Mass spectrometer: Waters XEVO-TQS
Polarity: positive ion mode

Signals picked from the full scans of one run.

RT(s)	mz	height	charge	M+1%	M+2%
736	139.945	2.6e7	-	-	-
736	140.201	2.4e7	-	-	-
736	460.223	9.8e6	-	-	-
740	474.434	9.8e6	-	-	-
743	180.599	1.1e7	-	-	-
743	460.415	9.2e6	-	-	-
746	181.303	1.3e7	-	-	-
746	518.538	8.3e6	-	-	-
746	516.746	6.8e6	-	-	-
749	606.488	8.4e6	-	-	-
749	401.715	7.4e6	-	-	-
752	140.265	2.1e7	-	-	-
752	140.329	1.2e7	-	-	-
752	584.853	9.8e6	-	-	-
752	570.259	8.9e6	-	-	-
752	181.367	8.5e6	-	-	-
752	754.474	7.8e6	-	-	-
755	752.362	9.0e6	-	-	-
755	584.981	8.0e6	-	-	-
755	518.090	7.6e6	-	-	-
759	798.447	9.1e6	-	-	-
759	325.921	9.0e6	-	-	-
759	496.134	8.7e6	-	-	-
759	798.063	8.6e6	-	-	-
759	488.133	7.7e6	-	-	-
759	797.935	7.6e6	-	-	-
762	180.663	1.4e7	-	-	-
762	528.396	8.9e6	-	-	-
762	797.871	7.5e6	-	-	-
762	666.656	7.3e6	-	-	-
765	139.561	1.3e7	-	-	-
765	539.918	8.5e6	-	-	-
768	139.817	2.5e7	-	-	-
768	628.251	8.5e6	-	-	-
771	496.454	9.1e6	-	-	-
771	528.588	8.0e6	-	-	-
774	496.518	7.6e6	-	-	-
774	517.962	7.0e6	-	-	-
774	562.001	6.9e6	-	-	-
778	577.620	7.5e6	-	-	-
778	474.562	7.4e6	-	-	-
781	540.622	9.0e6	-	-	-
781	473.858	7.3e6	-	-	-
784	711.270	8.3e6	-	-	-
784	570.451	7.7e6	-	-	-
790	528.652	8.2e6	-	-	-
790	528.140	8.0e6	-	-	-
790	445.693	7.3e6	-	-	-
790	540.878	6.9e6	-	-	-
793	628.315	9.7e6	-	-	-
793	628.571	8.8e6	-	-	-
793	488.069	8.2e6	-	-	-
793	584.853	8.0e6	-	-	-
793	487.941	7.6e6	-	-	-
793	666.656	7.4e6	-	-	-
797	496.454	9.5e6	-	-	-
797	488.197	7.7e6	-	-	-
803	539.918	7.6e6	-	-	-
806	490.565	9.7e6	-	-	-
806	460.031	8.8e6	-	-	-
806	388.592	8.4e6	-	-	-
806	798.063	8.1e6	-	-	-
806	496.070	7.2e6	-	-	-
809	562.578	9.3e6	-	-	-
809	709.477	8.3e6	-	-	-
819	584.661	9.1e6	-	-	-
819	496.518	8.8e6	-	-	-
819	622.682	8.1e6	-	-	-
822	359.594	8.7e6	-	-	-
822	528.652	8.5e6	-	-	-
822	754.538	7.9e6	-	-	-
822	753.770	7.7e6	-	-	-
822	488.389	7.5e6	-	-	-
825	539.982	8.9e6	-	-	-
828	583.957	9.8e6	-	-	-
828	540.046	8.7e6	-	-	-
828	584.021	8.0e6	-	-	-
834	562.065	8.0e6	-	-	-
834	570.067	7.6e6	-	-	-
834	387.824	7.2e6	-	-	-
838	798.319	7.9e6	-	-	-
838	797.871	6.5e6	-	-	-
841	540.814	8.7e6	-	-	-
841	326.626	8.6e6	-	-	-
841	628.187	8.1e6	-	-	-
844	628.443	8.8e6	-	-	-
847	496.134	7.9e6	-	-	-
850	584.917	8.3e6	-	-	-
850	562.642	7.7e6	-	-	-
857	540.750	8.7e6	-	-	-
857	496.454	7.7e6	-	-	-
857	488.453	7.5e6	-	-	-
857	496.070	6.9e6	-	-	-
860	473.922	1.0e7	-	-	-
860	334.820	1.0e7	-	-	-
863	606.104	7.9e6	-	-	-
863	517.962	7.9e6	-	-	-
869	606.040	6.4e6	-	-	-
872	584.853	7.6e6	-	-	-
885	540.046	8.4e6	-	-	-
